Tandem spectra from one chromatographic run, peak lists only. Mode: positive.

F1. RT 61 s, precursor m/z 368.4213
268.260 225
301.209 355
324.326 999
325.329 262

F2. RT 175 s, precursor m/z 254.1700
126.964 55
133.104 63
133.978 76
134.978 51
149.062 61
155.111 60
158.057 66
163.077 59
165.050 59
169.046 54
179.964 62
183.185 67
185.064 56
187.001 66
187.166 55
191.054 60
211.085 59
212.113 57
212.989 52
213.091 102
213.925 60
214.175 60
215.085 66
224.170 60
226.099 60
227.109 63
229.098 66
233.058 57
234.037 63
235.122 51
243.110 63
245.143 70
252.081 56
252.159 100
252.197 101
254.172 999

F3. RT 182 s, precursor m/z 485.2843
135.084 360
136.971 242
163.110 248
187.147 273
227.169 298
235.125 242
251.143 335
292.147 267
304.940 254
332.066 254
337.258 329
363.100 254
390.226 254
390.261 316
396.719 304
411.177 304
412.275 515
413.258 484
416.679 292
421.069 285
424.900 261
430.295 279
430.976 254
431.281 254
435.872 279
447.254 391
448.312 304
449.306 242
466.316 757
466.380 261
466.977 348
467.321 242
470.283 999
471.284 403
478.973 348
483.271 279

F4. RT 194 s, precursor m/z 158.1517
97.992 53
98.991 72
102.091 358
105.074 64
106.996 53
107.948 62
107.993 59
111.118 57
112.011 85
112.956 60
113.963 53
116.006 93
116.974 52
118.001 85
119.998 68
124.044 53
125.010 90
129.070 70
133.030 68
134.977 128
135.033 49
137.001 68
138.948 57
141.960 62
146.005 57
148.000 60
153.004 64
158.153 999

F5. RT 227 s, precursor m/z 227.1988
93.123 333
101.946 276
109.101 293
117.873 270
142.016 568
144.032 999
160.028 253
160.064 299
162.044 833
163.069 321
164.049 299
164.104 482
166.053 293
173.109 281
174.111 362
179.106 281
180.056 436
182.117 660
183.170 321
184.115 304
187.822 253
190.172 235
191.118 763
192.045 333
193.121 649
195.113 253
200.044 287
200.131 235
203.952 270
205.972 304
211.220 270
227.202 718

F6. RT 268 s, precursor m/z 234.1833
85.889 32
105.034 113
106.003 32
106.042 39
122.057 68
134.947 40
135.049 41
140.006 34
144.915 34
163.064 51
168.925 37
176.006 38
178.116 36
179.125 33
182.846 32
194.947 42
194.994 41
210.949 34
213.003 85
214.927 41
227.058 35
232.084 34
232.144 43
234.187 999

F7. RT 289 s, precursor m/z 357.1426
154.910 57
157.887 52
158.964 56
201.017 60
201.203 63
222.007 57
243.088 56
243.135 56
276.217 70
278.172 63
279.192 49
279.215 50
279.804 55
290.140 59
294.905 74
296.064 53
297.920 49
303.156 62
306.122 55
312.963 66
313.176 48
315.176 62
317.195 62
327.960 85
330.925 60
331.197 52
332.189 53
333.297 59
336.669 57
345.204 56
354.333 66
355.124 88
355.191 56
355.283 98
357.148 999

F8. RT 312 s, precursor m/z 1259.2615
337.832 73
338.266 999
338.329 73
339.264 289
353.174 84
379.341 120
635.792 67
702.256 67
1122.956 82
1162.454 67

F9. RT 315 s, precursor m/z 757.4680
100.998 74
133.982 91
137.079 99
205.871 87
226.948 120
232.895 89
338.270 350
339.113 101
339.278 80
357.147 108
371.164 101
372.895 99
395.171 74
398.902 110
443.068 78
446.177 85
489.029 80
508.296 99
562.759 82
588.839 85
598.765 106
623.160 110
630.259 93
638.891 82
642.810 82
655.092 74
667.872 97
670.791 97
675.044 74
675.339 76
678.264 108
691.067 78
706.448 78
710.129 127
727.601 82
757.472 999

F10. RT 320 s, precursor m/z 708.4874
165.086 336
210.113 318
220.944 566
226.947 380
249.268 354
277.208 451
297.089 389
303.139 336
331.164 327
338.261 583
338.314 389
343.038 442
371.164 504
392.884 345
394.874 371
397.234 442
501.953 407
571.464 433
598.798 336
615.839 345
638.291 451
646.113 336
655.428 451
691.462 336
704.359 310
708.482 999

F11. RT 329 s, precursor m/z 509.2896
156.948 47
207.051 54
220.938 45
253.086 47
340.877 54
371.159 53
372.164 58
387.153 53
397.162 62
400.253 50
401.141 67
464.986 51
465.247 96
509.288 999

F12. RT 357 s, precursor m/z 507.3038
122.069 76
133.080 67
166.090 76
177.110 78
199.131 64
259.118 85
288.917 62
289.195 68
291.236 64
291.942 68
303.145 87
305.906 64
371.163 147
389.176 62
401.165 73
419.134 64
424.190 67
433.183 73
437.189 64
439.156 92
463.121 64
465.160 70
472.366 79
478.222 65
483.078 67
484.216 62
485.162 62
486.245 78
487.163 73
496.307 85
496.807 118
504.286 82
504.314 88
505.313 181
505.377 68
507.304 999

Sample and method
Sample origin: Cyanobacteria
Acquired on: maXis
Preparation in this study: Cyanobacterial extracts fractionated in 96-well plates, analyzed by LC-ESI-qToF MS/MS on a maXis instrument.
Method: LC-ESI-qToF MS/MS, maXis
Study: Cyanobacteria
Accession: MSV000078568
